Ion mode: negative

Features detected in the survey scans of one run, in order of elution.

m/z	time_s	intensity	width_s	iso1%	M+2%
307.787	34	1.9e1	8	-	-
177.885	34	3.0e0	12	-	-
140.903	35	2.0e1	7	-	-
218.832	35	1.3e1	16	-	-
248.939	36	3.6e1	10	-	-
303.788	36	1.4e1	9	-	-
246.940	39	3.1e1	12	-	-
143.900	39	1.7e1	6	-	-
614.899	44	6.1e1	5	-	-
1314.649	44	5.6e1	5	-	-
118.967	44	4.7e1	4	-	-
1540.603	45	6.0e1	5	-	-
1642.602	45	5.9e1	6	-	-
1656.576	45	5.8e1	5	97	-
1224.670	47	5.2e1	7	-	-
1415.618	47	4.5e1	6	-	-
181.930	53	3.7e1	4	-	-
228.987	58	5.9e1	12	-	-
460.979	58	5.7e1	11	-	-
272.094	58	2.9e1	4	-	-
257.894	59	3.7e1	9	-	-
256.894	59	3.0e1	14	-	-
260.897	60	5.9e1	6	-	-
393.919	60	5.7e1	13	-	-
344.939	60	5.5e1	14	-	-
665.088	60	4.0e1	8	-	-
348.942	60	3.5e1	14	-	-
315.958	60	2.9e1	5	-	-
252.957	60	2.9e1	5	-	-
364.950	60	2.0e1	5	-	-
248.943	61	3.6e1	7	-	-
418.892	61	2.2e1	6	-	-
286.907	61	1.9e1	7	-	-
414.891	61	1.9e1	9	-	-
302.951	62	4.4e1	15	-	-
319.949	62	4.4e1	12	-	-
256.899	62	2.8e1	8	-	-
406.945	62	2.5e1	5	-	-
494.921	63	5.3e1	8	-	-
478.954	63	5.2e1	11	-	-
448.839	63	4.1e1	12	-	-
264.933	63	3.1e1	12	-	-
185.963	63	2.4e1	12	-	-
429.873	63	2.1e1	8	-	-
710.867	63	2.1e1	8	-	-
137.009	63	1.8e1	14	-	-
141.972	63	1.6e1	6	-	-
258.896	64	4.4e1	14	-	-
400.787	64	2.6e1	10	-	-
403.790	65	2.7e1	12	-	-
397.797	65	1.3e1	7	-	-
444.841	66	3.4e1	9	-	-
259.900	66	2.7e1	16	-	-
402.793	66	2.5e1	9	-	-
320.959	67	4.8e1	9	-	-
450.838	67	3.9e1	14	-	-
346.935	67	3.1e1	9	-	-
400.787	67	2.6e1	10	-	-
602.828	67	2.3e1	6	-	-
412.890	67	1.7e1	8	-	-
393.925	68	4.7e1	5	-	-
246.942	68	3.9e1	11	-	-
508.845	68	3.4e1	4	-	-
507.847	68	2.8e1	7	-	-
156.898	68	2.0e1	6	-	-
652.931	68	1.8e1	6	-	-
420.994	69	5.7e1	6	-	-
243.971	69	3.9e1	9	-	-
504.843	69	3.0e1	10	-	-
247.943	69	1.8e1	12	-	-
345.948	69	1.5e1	5	-	-
173.009	69	9.1e0	8	-	-
347.013	70	3.9e1	9	-	-
384.962	70	2.0e1	4	-	-
486.842	70	1.8e1	11	-	-
462.968	70	1.6e1	8	-	-
300.891	71	2.2e1	10	-	-
250.945	72	4.9e1	12	-	-
440.968	72	3.6e1	6	-	-
560.842	72	2.6e1	9	-	-
400.788	72	2.1e1	8	-	-
159.895	73	4.5e1	11	-	-
246.936	75	3.5e1	18	-	-
341.106	75	2.7e1	11	-	-
158.897	75	1.9e1	10	-	-
652.876	76	1.6e1	9	-	-
643.172	77	4.3e1	7	-	-
276.949	77	2.2e1	9	-	-
144.896	77	1.7e1	11	-	-
146.900	77	1.6e1	21	-	-
436.978	79	1.2e1	6	-	-
406.950	81	5.3e1	12	-	-
243.972	81	1.3e1	7	-	-
405.959	81	8.9e0	8	-	-
248.942	83	6.1e1	18	-	-
271.913	84	1.3e1	6	-	-
361.996	86	4.3e1	5	-	-
464.800	86	3.0e1	13	-	-
677.897	86	1.9e1	5	-	-
623.991	87	5.4e1	6	-	-
462.799	87	3.1e1	18	-	-
547.842	87	2.9e1	13	-	-
147.030	87	2.4e1	7	-	-
463.798	87	2.4e1	6	-	-
457.794	87	2.0e1	10	-	-
156.898	88	5.1e1	11	-	-
300.885	88	3.6e1	8	-	-
331.947	88	3.3e1	4	-	-
173.007	88	3.1e1	8	-	-
679.907	88	3.0e1	7	-	-
297.889	88	2.2e1	9	-	-
154.997	88	2.2e1	8	-	-
283.963	88	2.1e1	6	-	-
158.960	88	1.2e1	8	-	-
805.767	88	1.1e1	14	-	-
567.853	89	4.8e1	6	-	-
158.895	89	4.6e1	10	-	-
164.897	89	4.5e1	45	-	-
680.911	89	4.3e1	7	-	-
458.793	89	3.5e1	8	-	-
298.897	89	3.3e1	9	-	-
462.787	89	2.1e1	9	-	-
552.845	89	1.9e1	7	-	-
558.843	89	1.7e1	9	-	-
455.802	89	1.5e1	8	-	-
793.816	89	1.3e1	5	-	-
460.793	90	2.9e1	7	-	-
302.898	90	2.8e1	6	-	-
494.884	90	1.9e1	8	-	-
405.946	93	4.5e1	14	-	-
513.154	93	1.9e1	8	-	-
392.829	93	1.7e1	3	-	-
156.895	94	5.1e1	36	-	-
355.947	94	2.5e1	8	-	-
168.916	94	1.1e1	8	-	-
256.896	95	4.2e1	9	-	-
247.939	95	1.9e1	22	-	-
304.783	95	1.5e1	8	-	-
218.911	95	1.5e1	6	-	-
376.912	95	1.5e1	9	-	-
254.900	96	5.2e1	11	-	-
574.880	96	4.3e1	5	-	-
170.922	96	3.7e1	8	-	-
216.905	96	3.1e1	7	-	-
172.916	96	2.9e1	14	-	-
693.891	96	2.9e1	9	-	-
244.944	96	2.5e1	6	-	-
252.995	96	2.0e1	7	-	-
306.944	96	1.6e1	7	-	-
348.947	96	1.3e1	6	-	-
242.945	97	5.9e1	10	-	-
417.961	97	5.0e1	7	-	-
369.994	97	2.9e1	5	-	-
428.831	97	1.8e1	10	-	-
709.837	97	6.1e0	10	-	-
259.896	98	4.8e1	11	-	-
158.895	98	3.5e1	94	-	-
395.940	98	3.4e1	13	-	-
441.950	98	3.1e1	10	-	-
304.945	98	2.6e1	8	-	-
431.830	98	2.0e1	9	-	-
213.904	98	1.9e1	12	-	-
716.765	98	1.5e1	10	-	-
408.943	98	1.1e1	8	-	-
541.819	98	9.1e0	15	-	-
262.897	99	5.5e1	8	-	-
417.949	99	3.9e1	8	-	-
688.890	99	3.1e1	9	49	-
694.879	99	3.1e1	5	-	-
154.966	99	3.0e1	11	-	-
325.940	99	2.5e1	12	-	-
513.953	99	2.1e1	6	-	-
406.799	99	2.0e1	12	-	-
210.905	99	1.8e1	9	-	-
326.940	99	1.1e1	8	-	-
198.957	100	3.7e1	12	-	-
446.942	100	2.2e1	6	-	-
402.788	100	2.1e1	9	-	-
214.907	100	1.9e1	6	-	-
426.827	100	1.6e1	11	-	-
302.787	100	1.5e1	9	-	-
620.891	101	2.4e1	13	-	-
404.788	101	2.4e1	10	-	-
306.784	101	1.1e1	10	-	-
390.843	102	9.1e0	6	-	-
146.900	103	1.3e1	10	-	-
334.830	104	8.8e0	7	-	-
144.897	105	1.4e1	5	-	-
305.782	105	1.1e1	19	-	-
140.900	106	1.0e1	14	-	-
562.758	106	6.1e0	10	-	-
306.779	108	2.1e1	9	-	-
247.945	108	1.4e1	17	-	-
507.878	108	1.0e1	7	-	-
161.895	109	3.7e1	62	-	-
180.066	109	1.4e1	4	-	-
1501.465	110	4.7e1	6	-	-
292.961	110	4.6e1	5	-	-
190.891	110	1.4e1	8	-	-
1341.450	111	2.6e1	4	-	-
147.031	112	4.6e1	5	-	-
137.009	112	2.5e1	24	-	-
434.853	112	1.7e1	7	-	-
187.888	113	6.1e0	8	-	-
640.033	114	9.1e0	9	-	-
304.789	117	1.6e1	7	-	-
742.721	118	2.4e1	6	-	-
133.016	118	1.4e1	12	-	-
742.231	119	2.9e1	7	-	-
487.117	119	1.9e1	4	-	-
248.943	120	2.8e1	9	-	-
1485.485	122	5.4e1	7	-	-
302.791	122	2.1e1	7	-	-
137.012	122	1.8e1	11	-	-
140.901	122	1.2e1	14	-	-
103.919	123	6.6e0	8	-	-
808.252	124	2.8e1	6	-	-
143.901	124	1.4e1	10	-	-
308.791	127	1.7e1	11	-	-
145.900	127	1.5e1	12	-	-
341.099	128	3.5e1	7	-	-
247.940	128	1.6e1	8	-	-
248.938	129	2.6e1	7	-	-
646.037	132	5.9e1	5	-	-
643.029	132	3.2e1	5	-	-
250.946	132	3.0e1	23	-	-
649.075	133	3.1e1	6	-	-
248.942	133	3.0e1	33	-	-
640.038	133	2.1e1	7	-	-
553.057	133	1.9e1	5	-	-
306.797	133	1.6e1	10	-	-
190.889	133	1.2e1	9	-	-
509.055	134	2.5e1	12	-	-
304.795	134	1.4e1	7	-	-
638.072	134	7.5e0	6	-	-
341.122	134	7.2e0	7	-	-
115.006	135	8.1e0	11	-	-
164.898	138	3.8e1	13	-	-
542.746	138	9.1e0	10	-	-
478.041	139	3.0e1	9	-	-
116.931	139	1.3e1	4	-	-
172.063	140	2.3e1	15	-	-
216.052	140	2.1e1	17	-	-
216.056	142	2.2e1	10	-	-
218.830	142	6.1e0	7	-	-
220.830	143	8.1e0	8	-	-
144.897	144	1.7e1	27	-	-
142.896	144	1.2e1	10	-	-
146.904	145	1.6e1	8	-	-
143.896	145	1.6e1	12	-	-
190.887	146	8.1e0	5	-	-
344.856	146	7.1e0	7	-	-
164.896	147	3.8e1	9	-	-
184.895	149	8.1e0	12	-	-
608.871	151	1.1e1	10	-	-
607.102	152	2.2e1	3	-	-
493.026	153	5.9e1	7	-	-
144.900	154	1.5e1	18	-	-
575.932	154	1.2e1	8	-	-
308.789	155	1.4e1	8	-	-
302.789	155	1.3e1	7	-	-
611.140	157	1.0e1	7	-	-
142.898	157	1.0e1	8	-	-
247.942	159	2.0e1	31	-	-
727.195	160	5.6e1	4	-	-
143.901	160	2.2e1	16	-	-
246.938	161	3.0e1	14	-	-
301.785	161	1.1e1	10	-	-
500.141	162	2.1e1	4	-	-
184.890	162	8.1e0	6	-	-
501.170	163	5.4e1	7	-	-
121.026	163	8.4e0	10	-	-
159.893	164	4.5e1	11	-	-
304.786	164	2.2e1	9	-	-
145.899	164	1.0e1	11	-	-
146.899	165	2.5e1	15	-	-
306.789	166	1.7e1	10	-	-
137.012	167	1.5e1	15	-	-
234.873	167	1.0e1	13	-	-
589.013	168	1.0e1	8	-	-
142.898	169	1.2e1	7	-	-
159.894	171	6.0e1	20	-	-
140.902	171	1.6e1	21	-	-
218.837	172	8.1e0	13	-	-
140.898	173	1.6e1	12	-	-
745.259	174	3.4e1	6	-	-
102.939	174	7.7e0	9	-	-
396.837	174	5.1e0	8	-	-
161.894	176	3.8e1	56	-	-
188.887	176	1.9e1	11	-	-
192.890	176	8.1e0	7	-	-
477.032	176	6.1e0	11	-	-
797.415	177	4.3e1	5	-	-
187.887	177	9.1e0	10	-	-
270.869	177	8.1e0	7	-	-
116.927	178	1.1e1	19	-	-
146.901	179	2.7e1	16	-	-
190.890	180	2.2e1	10	-	-
144.898	181	2.0e1	29	-	-
102.949	181	9.1e0	10	-	-
237.870	181	8.1e0	5	-	-
115.922	182	6.1e0	7	-	-
164.896	183	3.5e1	42	-	-
250.944	186	2.6e1	33	-	-
344.994	189	4.6e1	5	-	-
500.137	190	6.0e1	5	-	-
498.120	191	3.0e1	9	-	-
137.008	194	1.8e1	7	-	-
148.905	194	1.4e1	9	-	-
247.945	194	1.4e1	9	-	-
156.895	196	5.0e1	91	-	-
159.895	198	5.1e1	15	-	-
246.936	198	2.3e1	17	-	-
143.898	198	2.1e1	6	-	-
140.900	198	1.4e1	8	-	-
161.896	199	3.6e1	52	-	-
246.941	199	2.3e1	8	-	-
145.898	199	1.1e1	13	-	-
417.109	203	6.2e1	5	-	-
485.885	204	3.0e1	6	-	-
728.967	204	2.2e1	9	-	-
144.901	205	1.4e1	10	-	-
116.927	205	1.0e1	11	-	-
146.900	207	1.8e1	9	-	-
144.897	208	2.0e1	7	-	-
143.902	208	1.6e1	6	-	-
180.067	209	3.6e1	4	-	-
250.948	209	2.6e1	12	-	-
240.870	210	1.6e1	11	-	-
145.898	210	1.4e1	6	-	-
115.924	210	1.0e1	11	-	-
469.147	211	9.1e0	8	-	-
151.038	212	2.4e1	8	-	-
489.022	213	1.5e1	7	-	-
190.889	213	8.1e0	8	-	-
156.895	214	5.2e1	52	-	-
304.787	215	1.3e1	11	-	-
146.899	217	3.2e1	18	-	-
305.793	217	1.9e1	12	-	-
140.900	217	1.7e1	15	-	-
246.940	221	2.3e1	8	-	-
220.831	221	9.0e0	14	-	-
1011.031	222	2.0e1	7	-	-
941.060	223	5.1e1	4	-	-
808.210	223	2.5e1	5	-	-
137.006	224	1.5e1	7	-	-
248.940	226	3.1e1	14	-	-
577.075	227	2.7e1	7	-	-
143.902	227	1.5e1	7	-	-
250.946	232	3.1e1	9	-	-
844.292	232	1.3e1	12	-	-
523.164	233	2.4e1	6	-	-
248.943	233	2.3e1	9	-	-
306.084	234	2.2e1	11	-	-
148.903	235	1.3e1	8	-	-
918.264	236	1.6e1	5	-	-
829.290	239	4.0e1	5	-	-
981.258	239	2.7e1	6	-	-
926.340	241	5.4e1	6	-	-
248.940	241	2.6e1	14	-	-
304.788	241	1.5e1	9	-	-
142.899	241	1.2e1	14	-	-
717.267	242	4.8e1	7	-	-
137.010	242	2.0e1	8	-	-
161.894	243	3.7e1	67	-	-
144.897	243	2.2e1	24	-	-
143.900	243	1.8e1	9	-	-
839.284	243	1.3e1	6	-	-
464.182	244	5.6e1	3	-	-
146.898	244	3.2e1	33	-	-
593.164	244	2.5e1	6	-	-
702.252	245	6.2e1	5	-	-
140.900	245	2.1e1	10	-	-
158.894	246	3.6e1	88	-	-
863.270	249	4.4e1	4	-	-
336.078	249	2.3e1	8	-	-
305.115	251	1.7e1	7	-	-
813.318	251	1.6e1	8	-	-
1075.408	252	2.4e1	10	-	-
448.002	254	5.0e1	5	-	-
161.045	254	4.2e1	4	-	-
660.224	255	5.5e1	6	-	-
514.166	256	5.0e1	5	-	-
441.166	258	2.5e1	14	-	-
943.377	260	2.5e1	8	-	-
863.262	261	3.9e1	7	-	-
1254.604	261	1.6e1	6	-	-
868.324	262	5.6e1	7	-	-
464.188	262	5.1e1	6	-	-
523.219	262	4.1e1	5	-	-
140.902	262	1.6e1	11	-	-
771.262	263	5.4e1	10	-	-
910.329	263	5.0e1	5	-	-
1075.414	263	2.3e1	6	-	-
657.253	263	1.6e1	6	-	-
924.347	265	3.1e1	3	-	-
747.254	265	1.9e1	12	-	-
250.944	266	2.5e1	22	-	-
143.900	267	1.9e1	15	-	-
144.898	267	1.9e1	17	-	-
